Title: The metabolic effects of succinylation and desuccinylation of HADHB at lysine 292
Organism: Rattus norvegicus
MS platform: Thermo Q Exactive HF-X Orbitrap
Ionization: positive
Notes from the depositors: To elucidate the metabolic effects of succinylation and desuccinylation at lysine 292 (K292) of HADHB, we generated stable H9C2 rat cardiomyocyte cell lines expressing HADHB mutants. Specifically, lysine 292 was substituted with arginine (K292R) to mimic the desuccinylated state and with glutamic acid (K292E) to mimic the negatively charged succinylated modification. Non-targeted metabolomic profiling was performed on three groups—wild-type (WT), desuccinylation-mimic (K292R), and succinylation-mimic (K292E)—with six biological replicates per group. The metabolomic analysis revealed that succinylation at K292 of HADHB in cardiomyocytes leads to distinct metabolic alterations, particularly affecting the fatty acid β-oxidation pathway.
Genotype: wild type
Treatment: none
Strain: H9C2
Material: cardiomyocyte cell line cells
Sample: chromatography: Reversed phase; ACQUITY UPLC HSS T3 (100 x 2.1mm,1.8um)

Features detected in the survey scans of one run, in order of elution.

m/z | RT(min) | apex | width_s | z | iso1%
240.109 | 3.60 | 8.4e5 | 23 | - | -
272.132 | 3.62 | 1.1e7 | 12 | 1 | 15
80.050 | 3.62 | 1.0e7 | 26 | - | -
608.388 | 3.62 | 3.2e6 | 6 | - | -
709.044 | 3.62 | 1.9e6 | 5 | 3 | 154
218.985 | 3.62 | 1.0e6 | 32 | - | -
150.058 | 3.62 | 8.1e5 | 23 | - | -
255.121 | 3.63 | 2.0e6 | 5 | - | -
658.355 | 3.63 | 1.5e6 | 7 | - | -
433.514 | 3.63 | 1.3e6 | 12 | - | -
125.060 | 3.63 | 9.5e5 | 13 | - | -
505.894 | 3.63 | 9.1e5 | 5 | - | -
171.138 | 3.63 | 8.4e5 | 19 | - | -
124.039 | 3.63 | 7.8e5 | 18 | - | -
180.654 | 3.64 | 1.0e6 | 7 | - | -
257.103 | 3.64 | 8.1e5 | 4 | - | -
186.136 | 3.65 | 4.0e6 | 7 | - | -
346.812 | 3.65 | 2.3e6 | 12 | - | -
238.107 | 3.65 | 1.3e6 | 6 | - | -
211.144 | 3.65 | 9.7e5 | 10 | - | -
416.286 | 3.65 | 9.5e5 | 4 | - | -
155.107 | 3.66 | 2.8e6 | 25 | - | -
303.174 | 3.66 | 1.3e6 | 8 | - | -
588.318 | 3.66 | 1.2e6 | 6 | - | -
319.132 | 3.66 | 8.0e5 | 5 | - | -
520.140 | 3.66 | 7.7e5 | 6 | - | -
436.174 | 3.68 | 5.3e6 | 6 | 1 | 24
481.176 | 3.68 | 2.5e6 | 9 | 1 | 34
347.012 | 3.68 | 1.7e6 | 13 | - | -
209.116 | 3.68 | 1.6e6 | 11 | - | -
427.899 | 3.68 | 1.4e6 | 6 | 3 | 62
654.889 | 3.68 | 1.4e6 | 4 | - | -
145.122 | 3.68 | 1.2e6 | 10 | - | -
620.933 | 3.68 | 1.2e6 | 31 | - | -
127.112 | 3.69 | 2.5e6 | 9 | - | -
374.171 | 3.69 | 1.6e6 | 8 | - | -
537.976 | 3.69 | 1.3e6 | 5 | 3 | 80
163.086 | 3.69 | 1.2e6 | 5 | - | -
552.397 | 3.69 | 1.0e6 | 4 | - | -
809.624 | 3.70 | 5.6e6 | 6 | - | -
809.018 | 3.70 | 2.0e6 | 8 | - | -
652.412 | 3.70 | 1.4e6 | 5 | - | -
126.022 | 3.70 | 9.2e5 | 67 | - | -
106.065 | 3.70 | 8.6e5 | 11 | - | -
252.101 | 3.72 | 1.1e7 | 4 | 2 | 29
172.133 | 3.72 | 7.7e6 | 13 | 1 | 12
809.228 | 3.72 | 5.6e6 | 5 | - | -
153.055 | 3.72 | 3.3e6 | 5 | - | -
809.823 | 3.72 | 2.9e6 | 5 | - | -
523.301 | 3.72 | 1.4e6 | 8 | 3 | 117
562.328 | 3.72 | 1.1e6 | 4 | - | -
344.160 | 3.72 | 1.1e6 | 4 | - | -
313.162 | 3.72 | 9.5e5 | 8 | - | -
126.033 | 3.72 | 8.5e5 | 18 | - | -
809.426 | 3.73 | 6.4e6 | 5 | - | -
530.283 | 3.73 | 2.5e6 | 7 | 3 | 116
778.697 | 3.73 | 1.1e6 | 5 | - | -
894.373 | 3.73 | 1.1e6 | 5 | - | -
573.206 | 3.73 | 1.1e6 | 5 | - | -
182.191 | 3.74 | 2.6e6 | 7 | - | -
812.027 | 3.74 | 2.3e6 | 6 | - | -
812.226 | 3.74 | 2.2e6 | 5 | - | -
257.131 | 3.74 | 1.7e6 | 5 | - | -
811.827 | 3.74 | 1.2e6 | 5 | - | -
600.324 | 3.74 | 1.1e6 | 8 | 2 | 73
230.085 | 3.75 | 1.4e6 | 9 | - | -
812.425 | 3.75 | 1.4e6 | 6 | - | -
478.184 | 3.75 | 1.3e6 | 11 | - | -
600.573 | 3.75 | 9.9e5 | 5 | - | -
307.083 | 3.75 | 9.2e5 | 18 | - | -
237.110 | 3.75 | 7.7e5 | 7 | - | -
629.349 | 3.77 | 2.1e6 | 5 | 2 | 75
590.652 | 3.77 | 1.1e6 | 6 | - | -
203.139 | 3.78 | 8.4e6 | 5 | 1 | 10
440.147 | 3.78 | 6.2e6 | 8 | 1 | 22
709.794 | 3.78 | 1.5e6 | 23 | - | -
271.116 | 3.78 | 1.2e6 | 7 | - | -
477.281 | 3.78 | 8.4e5 | 5 | - | -
515.172 | 3.79 | 3.9e6 | 9 | 1 | 26
636.605 | 3.79 | 3.2e6 | 7 | 2 | 51
187.045 | 3.79 | 1.9e6 | 94 | - | -
288.160 | 3.79 | 1.0e6 | 5 | - | -
199.133 | 3.79 | 8.5e5 | 15 | - | -
566.668 | 3.80 | 1.4e6 | 5 | 3 | 82
276.127 | 3.80 | 1.2e6 | 5 | - | -
83.067 | 3.80 | 9.3e5 | 5 | - | -
737.079 | 3.82 | 7.0e6 | 7 | 3 | 122
636.356 | 3.82 | 2.9e6 | 6 | 2 | 96
540.162 | 3.82 | 2.5e6 | 5 | - | -
270.584 | 3.82 | 1.3e6 | 5 | - | -
122.097 | 3.83 | 4.5e6 | 11 | - | -
169.086 | 3.83 | 3.1e6 | 8 | - | -
206.081 | 3.83 | 7.7e5 | 4 | - | -
109.065 | 3.84 | 4.2e6 | 10 | - | -
369.186 | 3.84 | 3.3e6 | 5 | - | -
377.145 | 3.84 | 1.1e6 | 5 | - | -
259.202 | 3.84 | 1.1e6 | 5 | - | -
690.622 | 3.84 | 1.1e6 | 6 | 3 | 148
575.287 | 3.85 | 2.6e6 | 6 | - | -
719.359 | 3.85 | 1.7e6 | 4 | - | -
597.265 | 3.85 | 1.5e6 | 5 | - | -
450.179 | 3.85 | 1.4e6 | 5 | - | -
144.081 | 3.85 | 8.4e5 | 20 | - | -
290.143 | 3.87 | 9.5e6 | 5 | 1 | 17
200.128 | 3.87 | 1.1e6 | 8 | - | -
123.081 | 3.88 | 8.7e6 | 10 | 1 | 8
165.091 | 3.88 | 5.7e6 | 6 | - | -
183.102 | 3.88 | 5.0e6 | 6 | - | -
221.115 | 3.88 | 2.4e6 | 6 | - | -
339.095 | 3.88 | 1.8e6 | 6 | - | -
619.012 | 3.88 | 1.5e6 | 6 | - | -
216.159 | 3.88 | 1.4e6 | 8 | - | -
619.681 | 3.88 | 1.3e6 | 4 | - | -
205.084 | 3.89 | 2.7e6 | 7 | - | -
151.005 | 3.89 | 1.9e6 | 86 | - | -
796.396 | 3.89 | 1.7e6 | 4 | - | -
468.091 | 3.89 | 1.3e6 | 4 | - | -
130.123 | 3.89 | 9.5e5 | 4 | - | -
153.091 | 3.90 | 6.2e6 | 11 | - | -
188.128 | 3.90 | 4.1e6 | 8 | - | -
410.137 | 3.90 | 4.0e6 | 11 | - | -
933.453 | 3.90 | 2.4e6 | 5 | - | -
193.084 | 3.90 | 2.2e6 | 9 | - | -
104.031 | 3.90 | 8.8e5 | 13 | - | -
202.144 | 3.90 | 8.6e5 | 10 | - | -
171.102 | 3.92 | 4.4e6 | 10 | - | -
128.107 | 3.92 | 1.9e6 | 10 | - | -
208.170 | 3.92 | 1.4e6 | 10 | - | -
111.519 | 3.92 | 1.2e6 | 17 | - | -
562.342 | 3.92 | 1.1e6 | 6 | - | -
159.092 | 3.92 | 9.8e5 | 6 | - | -
273.167 | 3.93 | 2.9e6 | 10 | - | -
251.186 | 3.93 | 2.5e6 | 9 | - | -
93.070 | 3.93 | 1.6e6 | 14 | - | -
793.593 | 3.93 | 1.3e6 | 8 | - | -
271.151 | 3.93 | 9.2e5 | 7 | - | -
126.033 | 3.93 | 8.5e5 | 8 | - | -
234.149 | 3.93 | 8.2e5 | 4 | - | -
89.080 | 3.93 | 8.0e5 | 29 | - | -
246.021 | 3.94 | 2.8e6 | 9 | - | -
116.107 | 3.94 | 2.2e6 | 9 | - | -
177.103 | 3.94 | 1.6e6 | 6 | - | -
621.694 | 3.94 | 1.6e6 | 10 | - | -
520.229 | 3.94 | 1.4e6 | 7 | - | -
258.549 | 3.94 | 1.3e6 | 8 | - | -
326.105 | 3.94 | 1.2e6 | 8 | - | -
560.229 | 3.94 | 1.2e6 | 5 | - | -
113.030 | 3.94 | 1.1e6 | 5 | - | -
127.123 | 3.94 | 8.6e5 | 12 | - | -
88.767 | 3.94 | 8.3e5 | 9 | - | -
174.059 | 3.95 | 1.0e7 | 5 | - | -
128.053 | 3.95 | 8.3e6 | 6 | 1 | 12
77.280 | 3.95 | 7.3e6 | 6 | - | -
352.133 | 3.95 | 6.1e6 | 6 | - | -
263.121 | 3.95 | 5.3e6 | 6 | 1 | 16
77.283 | 3.95 | 4.4e6 | 6 | - | -
125.096 | 3.95 | 3.5e6 | 17 | - | -
617.247 | 3.95 | 3.4e6 | 5 | - | -
347.082 | 3.95 | 2.0e6 | 4 | - | -
353.094 | 3.95 | 1.3e6 | 5 | - | -
532.143 | 3.95 | 1.1e6 | 5 | - | -
202.970 | 3.95 | 1.1e6 | 95 | - | -
123.050 | 3.95 | 9.6e5 | 8 | - | -
77.531 | 3.95 | 9.2e5 | 5 | - | -
83.050 | 3.95 | 8.2e5 | 23 | - | -
681.364 | 3.95 | 7.7e5 | 5 | - | -
396.147 | 3.97 | 1.8e6 | 6 | - | -
434.196 | 3.97 | 1.8e6 | 10 | - | -
147.031 | 3.97 | 1.1e6 | 29 | - | -
115.095 | 3.97 | 8.6e5 | 34 | - | -
754.747 | 3.97 | 8.5e5 | 7 | - | -
102.116 | 3.97 | 8.3e5 | 17 | - | -
80.050 | 3.98 | 9.8e6 | 21 | - | -
131.086 | 3.98 | 6.0e6 | 5 | - | -
172.042 | 3.98 | 2.9e6 | 6 | - | -
360.202 | 3.98 | 1.3e6 | 4 | - | -
164.067 | 3.98 | 8.3e5 | 20 | - | -
130.492 | 3.98 | 8.0e5 | 9 | - | -
621.448 | 3.99 | 2.9e6 | 10 | - | -
135.081 | 3.99 | 2.5e6 | 10 | - | -
210.112 | 3.99 | 9.4e5 | 5 | - | -
346.187 | 4.00 | 2.3e6 | 4 | - | -
229.142 | 4.00 | 1.9e6 | 13 | - | -
606.370 | 4.00 | 1.5e6 | 6 | 2 | 79
149.096 | 4.00 | 1.2e6 | 111 | - | -
430.301 | 4.00 | 1.1e6 | 7 | - | -
754.369 | 4.00 | 1.1e6 | 8 | - | -
85.065 | 4.00 | 1.0e6 | 27 | - | -
227.176 | 4.00 | 8.9e5 | 3 | - | -
238.036 | 4.00 | 7.8e5 | 4 | - | -
247.041 | 4.00 | 7.7e5 | 7 | - | -
271.116 | 4.02 | 2.2e6 | 6 | - | -
193.123 | 4.02 | 1.7e6 | 11 | - | -
358.063 | 4.02 | 1.3e6 | 9 | - | -
306.170 | 4.02 | 1.3e6 | 4 | - | -
207.100 | 4.02 | 1.2e6 | 19 | - | -
266.160 | 4.02 | 1.2e6 | 5 | - | -
525.149 | 4.02 | 1.2e6 | 4 | - | -
88.764 | 4.02 | 1.1e6 | 9 | - | -
315.108 | 4.03 | 7.7e6 | 4 | 1 | 17
173.080 | 4.03 | 4.3e6 | 7 | - | -
234.134 | 4.03 | 4.0e6 | 5 | - | -
246.170 | 4.03 | 2.8e6 | 7 | - | -
169.122 | 4.03 | 2.7e6 | 16 | - | -
299.149 | 4.03 | 2.7e6 | 8 | - | -
202.144 | 4.03 | 1.3e6 | 4 | - | -
377.046 | 4.03 | 1.2e6 | 8 | - | -
155.070 | 4.03 | 1.1e6 | 7 | - | -
584.355 | 4.03 | 1.1e6 | 7 | - | -
267.536 | 4.03 | 1.1e6 | 8 | - | -
454.163 | 4.03 | 1.0e6 | 6 | - | -
114.074 | 4.03 | 9.8e5 | 4 | - | -
147.118 | 4.03 | 9.1e5 | 6 | - | -
111.541 | 4.03 | 8.3e5 | 32 | - | -
239.090 | 4.04 | 1.1e7 | 6 | 1 | 10
211.133 | 4.04 | 4.9e6 | 8 | - | -
251.126 | 4.04 | 3.5e6 | 9 | - | -
510.157 | 4.04 | 1.1e6 | 4 | - | -
630.358 | 4.04 | 1.0e6 | 7 | 2 | 101
234.149 | 4.05 | 3.3e6 | 5 | - | -
604.218 | 4.05 | 2.9e6 | 6 | - | -
321.131 | 4.05 | 1.2e6 | 8 | - | -
178.086 | 4.05 | 9.2e5 | 10 | - | -
732.385 | 4.05 | 8.5e5 | 4 | - | -
882.889 | 4.07 | 4.3e6 | 4 | 2 | 91
317.189 | 4.07 | 3.9e6 | 5 | - | -
732.791 | 4.07 | 2.0e6 | 4 | - | -
732.588 | 4.07 | 1.8e6 | 5 | - | -
628.383 | 4.07 | 1.6e6 | 4 | 2 | 50
778.067 | 4.08 | 1.6e6 | 5 | - | -
139.018 | 4.09 | 6.3e6 | 201 | - | -
468.146 | 4.09 | 1.4e6 | 6 | - | -
225.148 | 4.09 | 8.6e5 | 4 | - | -
106.050 | 4.09 | 8.1e5 | 67 | - | -
302.988 | 4.10 | 8.4e6 | 7 | 1 | 15
234.999 | 4.10 | 5.8e6 | 6 | - | -
287.113 | 4.10 | 3.1e6 | 4 | - | -
621.568 | 4.10 | 2.1e6 | 18 | - | -
201.006 | 4.10 | 1.9e6 | 4 | - | -
177.012 | 4.10 | 1.8e6 | 7 | - | -
174.186 | 4.10 | 1.6e6 | 7 | - | -
434.175 | 4.10 | 1.6e6 | 4 | - | -
208.992 | 4.10 | 1.5e6 | 7 | - | -
126.055 | 4.10 | 1.1e6 | 105 | - | -
242.154 | 4.10 | 1.1e6 | 6 | - | -
209.992 | 4.10 | 1.0e6 | 4 | - | -
256.134 | 4.10 | 1.0e6 | 4 | - | -
193.973 | 4.10 | 9.3e5 | 4 | - | -
324.969 | 4.10 | 9.3e5 | 4 | - | -
710.362 | 4.10 | 8.1e5 | 7 | - | -
650.394 | 4.12 | 1.3e6 | 7 | - | -
474.328 | 4.12 | 9.4e5 | 7 | - | -
295.152 | 4.12 | 8.8e5 | 7 | - | -
191.055 | 4.13 | 3.7e6 | 5 | - | -
242.058 | 4.13 | 2.0e6 | 5 | - | -
265.070 | 4.13 | 1.4e6 | 5 | - | -
340.158 | 4.13 | 1.3e6 | 4 | - | -
267.158 | 4.13 | 1.1e6 | 17 | - | -
252.047 | 4.13 | 8.6e5 | 3 | - | -
149.045 | 4.14 | 1.0e7 | 5 | - | -
548.295 | 4.14 | 7.5e6 | 6 | 2 | 66
167.055 | 4.14 | 5.8e6 | 5 | - | -
192.051 | 4.14 | 4.3e6 | 5 | - | -
191.071 | 4.14 | 2.5e6 | 4 | - | -
192.068 | 4.14 | 1.6e6 | 5 | - | -
588.164 | 4.14 | 1.3e6 | 3 | - | -
271.152 | 4.14 | 1.1e6 | 10 | - | -
150.091 | 4.14 | 1.0e6 | 4 | - | -
333.148 | 4.15 | 1.0e7 | 6 | 1 | 21
548.544 | 4.15 | 8.6e6 | 7 | - | -
197.118 | 4.15 | 5.6e6 | 7 | - | -
730.723 | 4.15 | 1.6e6 | 4 | 3 | 148
714.639 | 4.15 | 1.2e6 | 5 | - | -
189.112 | 4.15 | 1.0e6 | 4 | - | -
151.024 | 4.15 | 9.1e5 | 4 | - | -
282.152 | 4.17 | 5.5e6 | 5 | 1 | 22
300.163 | 4.17 | 4.2e6 | 4 | - | -
179.107 | 4.17 | 1.8e6 | 17 | - | -
694.417 | 4.17 | 1.1e6 | 5 | - | -
313.162 | 4.18 | 4.9e6 | 6 | - | -
141.091 | 4.18 | 3.4e6 | 8 | - | -
549.047 | 4.18 | 2.2e6 | 10 | - | -
410.141 | 4.18 | 1.7e6 | 5 | - | -
172.039 | 4.18 | 1.6e6 | 7 | - | -
178.103 | 4.18 | 1.2e6 | 4 | - | -
207.100 | 4.18 | 9.2e5 | 24 | - | -
113.096 | 4.18 | 8.3e5 | 20 | - | -
251.047 | 4.18 | 7.9e5 | 15 | - | -
264.047 | 4.19 | 3.1e6 | 6 | - | -
562.800 | 4.19 | 2.7e6 | 7 | 2 | 36
248.076 | 4.19 | 1.9e6 | 6 | - | -
274.165 | 4.19 | 1.7e6 | 8 | - | -
478.109 | 4.19 | 1.5e6 | 6 | - | -
140.068 | 4.19 | 1.4e6 | 69 | - | -
710.078 | 4.19 | 1.3e6 | 9 | - | -
130.123 | 4.19 | 1.2e6 | 5 | - | -
270.150 | 4.19 | 1.0e6 | 5 | - | -
96.922 | 4.19 | 9.8e5 | 103 | - | -
181.163 | 4.19 | 7.9e5 | 5 | - | -
488.152 | 4.20 | 3.2e6 | 4 | - | -
562.550 | 4.20 | 2.4e6 | 6 | 2 | 76
110.065 | 4.20 | 2.1e6 | 7 | - | -
266.048 | 4.20 | 1.9e6 | 6 | - | -
173.071 | 4.20 | 1.6e6 | 4 | - | -
262.237 | 4.20 | 1.5e6 | 6 | - | -
146.060 | 4.20 | 1.3e6 | 7 | - | -
716.438 | 4.20 | 1.1e6 | 4 | - | -
128.075 | 4.20 | 1.1e6 | 4 | - | -
95.050 | 4.20 | 8.5e5 | 25 | - | -
352.211 | 4.21 | 4.2e6 | 11 | 1 | 21
166.032 | 4.21 | 3.6e6 | 4 | - | -
160.043 | 4.21 | 2.3e6 | 7 | - | -
335.106 | 4.21 | 1.5e6 | 8 | - | -
576.205 | 4.21 | 1.1e6 | 3 | - | -
114.038 | 4.21 | 9.2e5 | 7 | - | -
83.086 | 4.21 | 9.2e5 | 64 | - | -
221.116 | 4.21 | 8.3e5 | 7 | - | -
180.159 | 4.23 | 9.0e6 | 10 | - | -
107.071 | 4.23 | 6.1e6 | 16 | - | -
89.060 | 4.23 | 3.0e6 | 25 | - | -
889.899 | 4.23 | 1.4e6 | 3 | 2 | 100
353.047 | 4.23 | 1.3e6 | 10 | - | -
96.045 | 4.23 | 8.5e5 | 14 | - | -
192.103 | 4.24 | 5.8e6 | 5 | - | -
234.207 | 4.24 | 3.9e6 | 7 | - | -
835.150 | 4.24 | 1.8e6 | 4 | - | -
731.047 | 4.24 | 1.8e6 | 6 | 3 | 74
216.196 | 4.24 | 1.3e6 | 6 | - | -
279.122 | 4.24 | 1.2e6 | 9 | - | -
177.112 | 4.25 | 1.9e6 | 7 | - | -
731.207 | 4.25 | 1.1e6 | 7 | 3 | 92
621.443 | 4.26 | 1.6e6 | 5 | - | -
881.943 | 4.26 | 9.9e5 | 9 | - | -
83.055 | 4.26 | 7.8e5 | 8 | - | -
278.989 | 4.28 | 1.8e6 | 6 | - | -
714.814 | 4.28 | 1.4e6 | 7 | - | -
201.089 | 4.28 | 1.3e6 | 25 | - | -
115.095 | 4.28 | 8.3e5 | 28 | - | -
119.049 | 4.29 | 2.5e6 | 5 | - | -
183.138 | 4.29 | 1.8e6 | 18 | - | -
716.706 | 4.29 | 1.4e6 | 3 | - | -
170.117 | 4.29 | 1.4e6 | 8 | - | -
307.111 | 4.30 | 1.3e6 | 5 | - | -
182.031 | 4.31 | 1.2e6 | 7 | - | -
180.081 | 4.31 | 1.1e6 | 5 | - | -
418.153 | 4.31 | 9.0e5 | 5 | - | -
225.042 | 4.33 | 4.8e6 | 5 | 1 | 19
557.987 | 4.33 | 2.9e6 | 8 | 3 | 99
163.112 | 4.33 | 2.8e6 | 5 | - | -
223.131 | 4.33 | 1.7e6 | 10 | - | -
933.222 | 4.33 | 1.5e6 | 5 | - | -
248.060 | 4.33 | 1.2e6 | 5 | - | -
250.038 | 4.33 | 1.2e6 | 4 | - | -
659.670 | 4.33 | 9.9e5 | 11 | - | -
236.113 | 4.33 | 8.5e5 | 4 | - | -
249.110 | 4.33 | 7.8e5 | 13 | - | -
305.222 | 4.34 | 2.1e6 | 7 | - | -
253.142 | 4.34 | 1.7e6 | 7 | - | -
151.097 | 4.34 | 1.4e6 | 176 | - | -
792.427 | 4.34 | 1.2e6 | 6 | - | -
246.170 | 4.34 | 1.2e6 | 7 | - | -
195.101 | 4.34 | 9.2e5 | 21 | - | -
124.076 | 4.34 | 8.8e5 | 9 | - | -
150.091 | 4.35 | 5.2e6 | 5 | - | -
244.155 | 4.35 | 1.3e6 | 10 | - | -
142.123 | 4.37 | 2.5e6 | 20 | - | -
636.190 | 4.37 | 1.5e6 | 3 | - | -
209.038 | 4.37 | 1.5e6 | 5 | - | -
257.136 | 4.37 | 1.3e6 | 12 | - | -
329.157 | 4.37 | 1.1e6 | 27 | - | -
620.344 | 4.37 | 1.0e6 | 5 | - | -
216.160 | 4.38 | 3.7e6 | 5 | - | -
881.606 | 4.38 | 2.4e6 | 14 | - | -
448.211 | 4.38 | 2.3e6 | 11 | - | -
262.164 | 4.38 | 1.9e6 | 11 | - | -
267.120 | 4.38 | 1.7e6 | 9 | - | -
214.995 | 4.38 | 1.4e6 | 4 | - | -
534.211 | 4.38 | 1.2e6 | 4 | - | -
198.148 | 4.39 | 2.3e6 | 5 | - | -
524.175 | 4.39 | 1.9e6 | 5 | - | -
170.154 | 4.39 | 1.2e6 | 4 | - | -
744.884 | 4.39 | 9.9e5 | 10 | - | -
218.121 | 4.40 | 8.4e6 | 5 | 1 | 11
235.131 | 4.40 | 9.0e5 | 7 | - | -
218.985 | 4.40 | 8.6e5 | 19 | - | -
243.157 | 4.41 | 9.8e5 | 5 | - | -
230.175 | 4.41 | 8.9e5 | 4 | - | -
162.091 | 4.41 | 7.9e5 | 4 | - | -
166.106 | 4.43 | 3.0e6 | 5 | - | -
129.128 | 4.43 | 2.6e6 | 17 | - | -
353.186 | 4.43 | 2.5e6 | 5 | - | -
340.158 | 4.43 | 1.8e6 | 4 | - | -
181.086 | 4.43 | 8.8e5 | 11 | - | -
589.300 | 4.44 | 2.8e6 | 4 | - | -
345.221 | 4.44 | 2.5e6 | 3 | - | -
314.179 | 4.44 | 1.6e6 | 5 | - | -
188.128 | 4.44 | 1.4e6 | 8 | - | -
412.196 | 4.44 | 1.2e6 | 4 | - | -
210.185 | 4.44 | 1.1e6 | 5 | - | -
392.173 | 4.44 | 8.5e5 | 7 | - | -
